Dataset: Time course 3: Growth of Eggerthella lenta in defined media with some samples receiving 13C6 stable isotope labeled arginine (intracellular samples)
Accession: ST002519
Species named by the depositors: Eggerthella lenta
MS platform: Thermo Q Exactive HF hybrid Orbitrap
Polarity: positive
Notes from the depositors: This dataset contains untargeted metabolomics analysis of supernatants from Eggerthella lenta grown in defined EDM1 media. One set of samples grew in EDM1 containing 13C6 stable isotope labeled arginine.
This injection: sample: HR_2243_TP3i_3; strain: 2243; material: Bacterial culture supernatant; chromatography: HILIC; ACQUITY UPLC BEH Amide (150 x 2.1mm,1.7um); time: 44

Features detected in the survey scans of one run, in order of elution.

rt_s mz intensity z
632 214.1475 4.1e5 -
632 196.2198 6.7e4 -
632 584.3581 6.3e4 -
632 196.1515 6.1e4 -
632 214.1088 3.9e5 -
632 214.1296 1.4e5 -
632 214.0465 1.1e5 -
632 218.1533 5.5e4 -
632 220.1701 4.5e4 -
634 214.1510 1.6e5 -
635 61.0399 3.2e5 -
635 88.0758 2.3e5 -
635 70.0652 2.2e5 -
635 214.0506 8.3e4 -
635 95.0492 5.7e5 -
635 60.0446 4.8e5 -
635 214.0431 6.3e4 -
635 215.1507 5.1e4 -
636 214.1158 2.5e5 -
636 214.0557 1.2e5 -
636 215.1046 1.1e5 -
636 78.0421 5.8e4 -
636 214.1550 5.3e4 -
636 228.2322 5.1e4 -
637 159.0265 5.3e4 -
638 177.9580 7.9e4 -
638 90.0551 6.0e5 -
638 95.0492 5.7e5 -
638 86.0601 2.9e5 -
638 74.0601 2.5e5 -
638 70.0652 2.4e5 -
638 84.0809 1.5e5 -
638 271.9171 7.5e4 -
638 196.1835 7.1e4 -
638 106.0498 5.5e4 -
638 255.9444 4.4e4 -
639 214.0343 3.8e5 -
639 214.0463 8.0e4 -
640 196.1176 5.7e4 -
640 213.2072 9.0e4 -
640 214.0566 8.0e4 -
640 298.8780 5.6e4 -
642 198.1949 4.6e4 -
642 197.1686 6.8e4 -
643 214.1121 3.3e5 -
643 61.0399 3.2e5 -
643 86.0601 3.2e5 -
643 214.1334 8.3e4 -
643 126.9898 6.5e4 -
644 60.0446 4.5e5 -
644 214.0314 3.8e5 -
644 159.0266 6.5e4 -
644 183.9888 6.4e4 -
644 96.0525 5.2e4 -
644 230.8902 5.1e4 -
644 206.0668 4.6e4 -
644 74.0601 2.4e5 -
644 119.0856 7.0e4 -
644 106.0498 5.0e4 -
645 214.1437 2.1e5 -
645 215.1048 1.3e5 -
645 198.1962 7.2e4 -
646 196.1806 1.7e5 -
646 350.8494 4.5e4 -
648 61.0399 3.4e5 -
648 101.0792 1.3e5 -
648 213.8684 4.6e4 -
648 95.0492 5.8e5 -
648 105.0448 2.2e5 -
648 215.0774 5.6e4 -
649 78.0422 6.4e4 -
649 214.2039 6.4e4 -
650 105.0700 1.7e5 -
650 138.9955 6.6e4 -
650 70.0653 2.9e5 -
650 214.1191 1.4e5 -
650 214.0568 1.4e5 -
650 132.1076 4.9e4 -
650 118.0685 4.4e4 -
651 86.0601 3.4e5 -
651 106.0499 5.6e4 -
652 95.0492 6.0e5 -
652 60.0446 4.2e5 -
652 61.0399 3.4e5 -
652 88.0758 2.3e5 -
652 70.0653 2.3e5 -
652 214.0604 1.2e5 -
652 213.2075 1.2e5 -
652 214.9774 1.1e5 -
653 230.8902 5.2e4 -
654 214.1424 1.0e5 -
654 198.1769 2.8e5 -
654 214.0674 2.5e5 -
654 196.1561 9.7e4 -
654 197.1678 9.0e4 -
654 216.0745 8.4e4 -
654 195.1236 5.0e4 -
655 84.9598 7.2e5 -
655 60.0446 4.1e5 -
655 214.0325 3.8e5 -
655 159.0267 5.7e4 -
657 213.9768 5.7e4 -
657 74.0602 2.7e5 -
657 214.0501 8.0e4 -
658 198.1770 2.4e5 -
658 140.9971 4.9e4 -
659 86.0601 3.0e5 -
659 195.1230 5.0e4 -
659 228.2325 5.0e4 -
659 61.0399 3.2e5 -
659 214.0445 8.4e4 -
659 213.9669 5.0e4 -
660 60.0446 5.0e5 1
660 214.9718 1.9e5 -
660 101.0791 1.6e5 -
660 158.0194 7.8e4 -
660 214.0403 6.1e4 -
660 287.8888 4.4e4 -
661 214.1452 3.2e5 -
661 215.0774 4.8e4 -
662 214.0569 1.1e5 -
663 61.0399 3.9e5 -
663 95.0492 6.2e5 -
663 86.0601 3.8e5 -
663 74.0601 2.7e5 -
663 158.0242 1.9e5 -
663 105.0700 1.7e5 -
663 84.0809 1.7e5 -
663 206.0669 5.1e4 -
664 196.1658 3.6e5 -
664 88.0758 2.3e5 -
664 198.1815 2.1e5 -
664 231.1109 1.7e5 -
664 216.0809 1.4e5 -
664 196.1838 8.0e4 -
664 196.1525 7.4e4 -
664 127.0728 5.7e4 -
664 118.0689 5.2e4 -
664 146.0602 5.0e4 -
665 200.1641 4.4e4 -
665 159.0267 5.7e4 -
666 214.1395 5.2e4 -
667 119.0855 6.5e4 -
668 86.0601 3.7e5 1
668 196.1790 1.6e5 -
668 215.1046 1.3e5 -
668 126.0551 1.2e5 -
668 132.1056 7.4e4 -
669 196.1804 1.5e5 -
669 198.1939 5.0e4 -
669 90.0551 5.7e5 -
669 70.0653 2.5e5 -
669 118.0885 4.6e4 -
669 230.0856 4.5e4 -
669 215.1510 4.5e4 -
670 95.0492 6.6e5 -
670 271.9174 4.6e4 -
671 84.9598 4.4e5 -
671 86.0601 3.5e5 -
671 214.0342 3.3e5 -
671 106.0499 5.7e4 -
671 195.1231 5.2e4 -
671 218.0844 4.4e4 -
672 140.9971 4.4e4 -
673 61.0399 3.9e5 -
673 214.1191 1.1e5 -
673 214.0296 3.2e5 -
673 215.1050 1.3e5 -
673 214.1318 1.2e5 -
673 119.0856 7.1e4 -
673 213.9729 5.3e4 -
674 196.1485 5.0e4 -
674 60.0446 4.5e5 -
675 61.0398 3.8e5 -
675 105.0700 2.1e5 -
675 78.0422 7.5e4 -
676 84.9598 4.7e5 -
676 86.0601 4.2e5 -
676 214.1496 3.4e5 -
677 84.0809 1.7e5 -
677 196.2198 7.0e4 -
677 90.0551 6.2e5 -
677 216.0808 1.3e5 1
677 132.0657 5.5e4 -
678 214.0701 4.6e5 1
678 60.0446 4.2e5 -
678 61.0399 3.5e5 -
678 197.1681 7.4e4 -
678 196.1524 7.1e4 -
678 195.1227 4.9e4 -
678 156.1021 4.6e4 -
680 214.0706 4.2e5 -
680 132.1079 4.6e4 -
680 160.0311 4.4e4 -
681 214.1224 1.5e5 -
681 77.0373 9.1e4 -
681 214.1279 7.5e4 -
681 214.2041 6.9e4 -
682 95.0492 6.8e5 -
682 90.0551 5.8e5 -
682 60.0446 4.5e5 -
682 84.9598 4.5e5 -
682 86.0601 4.2e5 -
682 61.0399 3.9e5 -
682 74.0601 3.3e5 -
682 113.9638 2.8e5 -
682 198.1770 2.7e5 -
682 88.0758 2.6e5 -
682 196.1616 2.2e5 -
682 84.0809 1.9e5 -
682 101.0791 1.4e5 -
682 146.0272 1.0e5 -
682 214.0500 8.3e4 -
682 106.0498 5.0e4 -
682 159.0266 5.1e4 -
682 215.0354 5.1e4 -
684 214.1121 2.5e5 -
684 196.1801 1.7e5 -
684 198.1959 6.9e4 -
684 200.0743 5.5e4 -
684 105.0700 2.2e5 -
684 196.2183 4.8e4 -
684 355.8560 4.7e4 -
685 126.0551 1.1e5 -
686 231.1109 1.6e5 -
686 214.0567 9.5e4 -
686 119.0856 7.3e4 -
686 95.0493 6.7e5 -
686 60.0446 4.6e5 -
686 74.0601 3.1e5 -
686 88.0758 2.7e5 -
686 231.1304 7.3e4 -
687 231.1058 8.9e4 -
688 196.1836 5.6e4 -
688 196.1794 1.5e5 -
689 214.9768 1.2e5 -
689 213.2082 1.1e5 -
689 215.0775 6.1e4 -
690 84.0809 1.7e5 -
690 197.1678 7.7e4 -
690 218.1532 4.5e4 -
690 170.1175 4.4e4 -
690 95.0492 6.7e5 -
690 90.0551 5.3e5 1
690 119.0856 7.5e4 -
691 88.1121 1.1e5 -
691 214.2040 6.1e4 -
691 106.0499 4.9e4 -
693 200.0745 5.1e4 -
694 95.0492 6.4e5 -
694 84.9598 3.8e5 -
694 84.0809 2.1e5 -
694 158.0241 1.9e5 -
694 214.0567 9.4e4 -
694 214.1254 8.5e4 -
694 214.0498 7.6e4 -
694 159.0267 5.5e4 -
695 90.0551 5.8e5 -
695 196.1657 3.7e5 -
695 88.0758 2.8e5 -
695 150.0584 1.9e5 -
695 215.0807 1.1e5 -
695 214.2035 7.5e4 -
695 218.1530 5.1e4 -
695 140.9972 4.4e4 -
695 106.0500 5.0e4 -
696 196.1191 5.7e4 -
697 61.0399 4.1e5 -
697 84.0809 1.7e5 -
697 198.1954 6.4e4 -
697 132.1045 6.2e4 -
698 214.0306 3.8e5 -
699 113.9638 2.7e5 -
699 70.0653 2.7e5 -
699 196.1801 1.6e5 -
699 213.9679 4.9e4 -
700 214.1296 9.0e4 -
701 214.1157 1.9e5 -
701 214.0603 1.5e5 -
701 86.0601 5.4e5 -
701 61.0399 4.2e5 -
701 231.1304 8.1e4 -
701 198.1962 7.3e4 -
702 106.0496 5.4e4 -
702 214.3120 5.2e4 -
703 198.1770 2.5e5 -
703 214.1122 2.4e5 -
703 198.1815 1.9e5 -
703 216.0810 1.4e5 -
703 214.1192 1.3e5 -
703 214.1229 1.2e5 -
703 196.1524 7.5e4 -
704 60.0446 4.8e5 1
704 214.1467 4.3e5 -
704 74.0601 4.0e5 -
704 84.0809 2.1e5 -
705 97.9689 3.3e5 -
705 84.9598 3.1e5 -
705 105.0700 2.4e5 -
705 101.0792 1.6e5 -
705 215.0805 1.2e5 -
705 214.0499 9.2e4 -
705 216.0743 9.0e4 -
705 195.1224 6.1e4 -
705 90.0551 6.1e5 -
705 61.0399 4.6e5 -
705 214.0347 3.5e5 1
705 231.1110 1.9e5 -
705 159.0266 6.1e4 -
706 197.1679 8.6e4 -
706 196.1197 6.2e4 -
706 106.0499 5.6e4 -
706 274.2745 4.8e4 -
707 86.0601 4.9e5 1
707 195.1230 5.5e4 -
707 214.1089 3.8e5 -
707 518.3181 5.3e4 2
707 200.1641 5.0e4 -
709 214.9772 1.1e5 -
709 119.0857 1.1e5 -
709 200.0743 6.6e4 -
709 214.0410 5.7e4 -
709 584.3578 4.6e4 -
710 214.1308 7.7e4 -
710 403.2337 4.6e4 -
711 61.0399 3.6e5 -
711 84.9598 2.5e5 -
712 95.0492 6.9e5 -
712 86.0601 4.3e5 -
712 196.1616 2.4e5 -
713 60.0446 4.5e5 -
713 84.0809 1.7e5 -
713 214.0676 2.7e5 -
713 227.2197 4.6e4 -
713 228.2323 4.4e4 -
714 86.0601 3.8e5 -
714 74.0602 3.3e5 -
714 196.1806 1.5e5 -
714 158.0347 6.1e4 -
714 214.1394 5.5e4 -
715 90.0551 6.7e5 -
715 114.0664 2.0e5 -
715 61.0399 4.0e5 -
716 132.1080 4.5e4 -
717 158.0356 5.6e4 -
717 60.0446 4.1e5 -
717 214.0406 6.5e4 -
